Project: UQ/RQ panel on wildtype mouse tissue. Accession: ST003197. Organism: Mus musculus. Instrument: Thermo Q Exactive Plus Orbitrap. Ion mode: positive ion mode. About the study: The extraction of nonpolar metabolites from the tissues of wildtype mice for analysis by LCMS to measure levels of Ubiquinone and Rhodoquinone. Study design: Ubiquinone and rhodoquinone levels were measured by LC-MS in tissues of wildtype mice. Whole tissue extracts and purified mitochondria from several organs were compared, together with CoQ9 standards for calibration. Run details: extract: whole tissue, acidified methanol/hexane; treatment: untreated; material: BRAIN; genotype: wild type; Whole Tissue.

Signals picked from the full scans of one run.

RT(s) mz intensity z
174 888.571 8.9e4 -
174 789.549 9.8e4 -
175 789.525 9.3e4 -
176 733.614 1.4e5 -
185 733.598 1.1e5 -
187 733.609 1.2e5 -
194 733.595 1.1e5 -
199 789.550 1.1e5 -
199 813.682 3.5e5 -
202 774.582 1.5e5 -
203 733.577 1.1e5 -
204 789.550 1.1e5 -
205 813.682 3.4e5 -
209 732.590 3.3e5 -
211 813.695 3.3e5 -
211 859.525 1.5e5 -
212 788.595 1.8e5 -
214 841.575 9.3e4 -
218 858.518 2.3e5 -
219 844.535 1.0e5 -
221 732.573 3.8e5 -
221 860.502 9.0e4 -
224 788.552 2.1e5 -
226 789.529 1.3e5 -
226 813.553 1.1e5 -
227 840.567 1.8e5 -
229 789.551 1.2e5 -
233 838.547 8.2e5 1
233 772.581 9.0e4 -
234 828.552 5.4e5 1
234 854.567 1.6e5 1
235 806.569 8.4e6 -
235 832.584 2.7e6 1
235 784.577 1.6e6 -
235 763.601 7.2e5 -
235 804.553 5.5e5 1
235 789.614 1.4e5 -
235 680.480 1.2e5 -
236 761.300 1.1e5 -
237 836.539 4.8e6 1
237 788.624 5.6e5 -
237 706.539 5.4e5 1
237 813.700 4.8e5 1
237 760.810 1.5e5 -
237 760.358 1.4e5 1
237 760.586 3.1e7 1
237 734.570 1.1e7 1
237 782.569 9.9e6 1
237 810.600 6.5e6 1
237 807.572 4.4e6 -
237 786.600 3.0e6 1
237 812.618 1.1e6 -
237 733.554 6.1e5 -
237 785.583 3.9e5 -
237 755.575 3.3e5 -
237 760.875 2.0e5 1
237 760.296 1.8e5 -
238 737.581 2.4e5 -
238 655.565 1.3e5 1
238 764.596 1.0e5 -
240 774.606 4.3e5 1
240 808.581 2.7e6 1
240 796.585 2.4e6 1
240 732.552 1.3e6 -
241 814.517 1.2e5 -
241 799.579 1.0e5 -
241 812.511 5.6e5 -
241 813.529 3.5e5 -
241 738.503 3.0e5 1
242 716.559 1.8e5 1
242 928.774 9.9e4 -
243 746.572 7.6e5 1
244 744.595 8.5e5 1
244 726.590 4.3e5 1
244 788.516 2.4e5 -
245 628.196 9.3e5 1
245 678.478 9.5e4 1
246 634.453 9.5e4 -
249 710.598 4.5e5 1
249 750.590 2.6e5 1
249 766.565 1.8e5 1
249 672.524 1.0e5 1
249 628.498 1.0e5 1
251 610.616 9.5e4 1
252 632.485 1.4e5 2
254 702.216 1.1e6 1
255 772.634 2.7e5 1
255 794.614 2.3e5 1
255 754.626 2.0e5 1
255 686.398 1.8e5 1
255 837.606 1.7e5 -
255 620.438 1.7e5 -
255 817.459 1.3e5 -
255 662.008 1.2e5 -
255 690.527 1.8e5 2
255 720.553 1.3e5 -
257 824.665 3.7e5 1
257 846.645 2.3e5 1
257 661.508 1.7e5 1
257 751.532 1.2e5 -
257 862.625 1.2e5 1
257 798.653 6.3e5 1
257 820.627 4.8e5 1
257 780.639 4.5e5 1
257 836.604 2.8e5 -
258 962.630 1.1e5 1
259 804.639 4.8e5 1
259 764.647 1.9e5 1
260 665.459 9.2e4 -
260 830.652 4.4e5 1
260 846.628 2.9e5 1
260 748.570 1.9e5 2
260 719.550 1.8e5 2
260 791.674 1.1e5 -
260 610.607 9.2e4 -
261 777.587 1.6e5 2
261 791.665 1.2e5 -
262 776.235 8.7e5 1
262 812.671 2.7e5 1
262 832.678 2.5e5 -
262 679.451 2.0e5 -
262 794.657 1.8e5 1
262 807.112 9.3e4 1
262 834.640 2.3e5 -
263 774.609 4.1e5 -
263 779.561 3.6e5 -
263 753.550 1.5e5 1
263 769.517 9.7e4 -
263 795.537 2.9e5 -
263 796.665 2.1e5 -
263 835.630 1.8e5 1
263 818.656 1.4e5 -
263 796.550 1.4e5 -
264 826.679 1.5e6 1
264 848.657 1.3e6 -
264 808.674 1.2e6 1
264 864.634 1.2e6 1
264 867.645 1.0e5 -
265 838.617 5.8e5 -
265 840.624 1.5e5 1
265 615.623 9.8e4 -
265 782.655 4.4e5 1
265 802.676 1.2e5 -
267 781.558 2.9e5 -
267 614.624 2.8e5 -
267 610.601 8.9e4 -
269 855.742 1.4e6 1
269 850.258 2.0e5 1
269 871.738 2.0e5 -
269 888.626 1.3e5 -
269 672.537 1.3e5 -
270 810.686 3.0e7 1
270 792.673 1.1e7 1
270 630.619 3.5e6 1
270 784.676 3.3e6 1
270 765.590 8.6e5 -
270 612.610 8.3e5 1
270 641.367 7.0e5 1
270 865.634 5.7e5 -
270 604.607 4.7e5 -
270 832.334 3.8e5 -
270 615.586 1.9e5 -
270 789.624 1.1e5 -
270 713.445 1.0e5 -
270 611.356 9.8e4 -
271 832.664 4.7e7 1
271 848.647 1.1e7 1
271 807.587 5.1e6 -
271 796.683 2.5e6 1
271 808.652 2.2e6 1
271 648.630 1.7e6 1
271 852.639 1.2e6 1
271 766.667 1.1e6 1
271 603.526 6.2e5 1
271 685.392 6.0e5 1
271 818.648 5.5e5 1
271 646.617 5.2e5 1
271 776.618 4.8e5 1
271 839.633 4.7e5 -
271 729.420 4.5e5 1
271 620.600 3.9e5 1
271 658.538 2.7e5 -
271 773.443 2.6e5 1
271 679.468 2.3e5 -
271 841.677 2.3e5 -
271 778.574 2.2e5 -
271 622.612 1.9e5 -
271 831.668 1.9e5 -
271 843.630 1.6e5 -
271 638.602 1.5e5 -
271 799.538 1.4e5 -
271 805.642 1.4e5 -
271 832.242 1.3e5 -
271 669.421 1.2e5 1
271 913.742 1.1e5 -
271 844.652 1.1e5 -
271 878.653 1.0e5 -
271 925.726 9.9e4 -
271 677.484 9.4e4 -
271 903.752 9.0e4 -
271 717.425 9.0e4 -
271 889.665 9.0e4 -
271 760.586 1.2e7 1
271 836.660 7.5e6 1
271 822.641 5.2e6 1
271 850.664 5.1e6 1
271 782.557 4.1e6 1
271 734.570 3.7e6 1
271 781.580 3.5e6 -
271 814.680 3.4e6 1
271 826.678 2.7e6 1
271 800.664 2.2e6 1
271 828.690 1.8e6 1
271 824.665 1.3e6 -
271 728.560 9.5e5 1
271 862.668 7.2e5 1
271 752.560 6.7e5 1
271 746.572 6.5e5 1
271 634.617 6.0e5 1
271 787.594 6.0e5 -
271 732.552 5.7e5 1
271 758.599 5.4e5 1
271 730.573 4.9e5 1
271 754.570 4.3e5 1
271 825.681 4.3e5 -
271 702.545 3.8e5 1
271 832.992 3.5e5 1
271 797.556 3.5e5 1
271 779.589 3.5e5 -
271 756.584 2.9e5 1
271 832.924 2.7e5 1
271 810.998 2.3e5 1
271 666.636 2.1e5 1
271 659.547 2.1e5 -
271 744.573 2.0e5 1
271 769.549 2.0e5 -
271 810.933 1.8e5 1
271 911.714 1.8e5 -
271 928.786 1.8e5 -
271 642.525 1.7e5 1
271 909.697 1.7e5 1
271 640.624 1.7e5 -
271 757.604 1.6e5 -
271 891.689 1.6e5 1
271 716.557 1.4e5 1
271 817.677 1.3e5 -
271 740.493 1.2e5 -
271 899.761 1.2e5 -
271 601.527 1.2e5 -
271 933.693 1.1e5 -
271 685.564 1.1e5 -
271 885.690 1.1e5 -
271 653.627 9.5e4 -
271 602.591 9.4e4 -
271 834.098 9.2e4 -
271 843.139 9.0e4 -
271 684.555 8.9e4 -
272 820.664 6.4e5 1
272 866.647 6.2e5 1
272 895.719 5.6e5 1
272 921.741 3.4e5 1
272 919.724 3.2e5 1
272 780.581 2.8e5 -
272 788.616 2.7e5 -
272 691.514 2.7e5 1
272 869.709 2.5e5 -
272 774.603 2.3e5 -
272 894.716 2.2e5 -
272 923.762 2.2e5 1
272 917.712 2.1e5 1
272 898.740 2.0e5 -
272 891.697 1.7e5 1
272 628.606 1.5e5 -
272 775.596 1.4e5 -
272 935.722 1.3e5 1
272 941.711 1.2e5 -
272 943.713 1.1e5 1
272 885.677 9.8e4 -
272 643.368 9.3e4 -
272 601.516 9.1e4 -
272 876.685 2.8e5 -
272 686.558 2.4e5 1
272 706.532 2.0e5 1
272 877.702 1.7e5 -
272 607.391 1.5e5 -
272 719.544 1.2e5 -
272 902.759 1.2e5 -
272 907.683 1.1e5 -
272 913.732 1.1e5 -
273 846.679 1.6e6 1
273 825.702 6.4e5 -
273 700.578 2.3e5 1
273 705.531 1.9e5 -
273 644.636 1.1e5 -
274 714.588 1.3e5 1
274 772.602 1.0e5 -
274 686.401 1.7e5 -
275 610.629 3.7e5 1
275 939.835 2.9e5 1
275 961.806 1.2e5 1
276 647.462 1.5e5 1
280 924.271 3.3e5 1
280 679.448 1.0e5 -
281 623.387 8.1e5 1
281 724.508 1.9e5 1
281 696.474 1.6e5 1
281 817.452 9.4e4 -
282 752.538 2.5e5 -
282 975.769 1.5e5 1
282 892.694 1.1e5 -
282 907.708 1.1e5 1
282 906.724 1.0e5 -
282 753.554 9.1e4 -
282 766.535 9.0e4 -
282 833.594 9.0e4 -
282 663.455 2.0e7 1
282 680.481 6.7e6 1
282 708.512 5.0e6 1
282 736.543 1.8e6 1
282 701.410 1.6e6 1
282 685.437 1.5e6 1
282 750.523 6.8e5 1
282 607.392 5.7e5 1
282 762.566 3.7e5 1
282 722.515 1.5e5 1
282 663.220 1.3e5 1
282 807.406 1.2e5 1
282 663.689 1.2e5 1
282 793.594 1.2e5 -
282 837.556 1.1e5 -
282 776.562 1.1e5 1
283 794.695 2.2e5 1
283 726.461 2.1e5 1
283 731.495 1.8e5 -
283 813.707 3.3e5 -
283 852.668 2.1e5 1
283 610.593 1.1e5 -
284 834.688 7.6e5 1
284 806.571 2.1e5 1
284 832.690 1.5e5 -
289 646.605 1.1e5 1
291 752.551 1.1e5 -
291 796.583 1.8e5 -
294 602.579 9.6e4 -
295 998.291 1.6e5 1
296 686.399 1.3e5 -
299 610.186 1.6e6 1
299 631.115 2.5e5 1
301 616.592 1.0e5 1
302 610.627 5.8e5 1
302 638.661 1.2e5 -
302 752.554 1.1e5 -
302 648.633 1.0e5 1
303 603.524 4.9e5 -
304 631.638 1.0e5 -
305 604.526 2.0e5 1
320 684.205 7.7e5 1
320 615.578 6.8e5 1
320 638.659 2.3e5 1
320 705.134 1.3e5 1
323 935.712 9.6e4 -
325 631.542 1.3e5 -
325 632.635 1.2e5 -
325 628.378 1.1e5 1
325 883.687 1.1e5 1
325 610.602 9.1e4 -
328 699.599 1.2e5 1
334 685.391 2.8e5 -
334 632.640 1.3e5 -
334 833.582 1.2e5 -
334 834.591 1.1e5 -
360 758.224 3.6e5 1
373 640.589 1.8e5 -
378 943.717 1.1e5 1
378 669.623 1.1e5 1
379 610.583 1.4e5 1
382 917.704 1.0e5 1
400 610.582 1.2e5 -
404 668.621 2.5e5 -
404 638.607 1.8e5 1
408 696.652 2.6e5 1
410 879.626 1.0e5 1
415 666.641 1.5e5 1
416 869.707 8.8e4 1
417 832.243 2.7e5 1
492 906.262 1.1e5 1
532 907.678 9.9e4 -
573 935.718 9.5e4 -
582 615.587 1.0e5 -
582 786.502 6.0e5 1
582 802.476 4.0e5 -
582 804.570 3.6e5 -
582 799.543 3.0e5 -
582 800.535 2.1e5 -
582 818.578 1.6e5 1
583 764.523 1.6e7 1
583 840.559 1.1e6 1
583 834.608 1.1e6 1
583 832.590 1.0e6 1
583 623.503 9.8e5 1
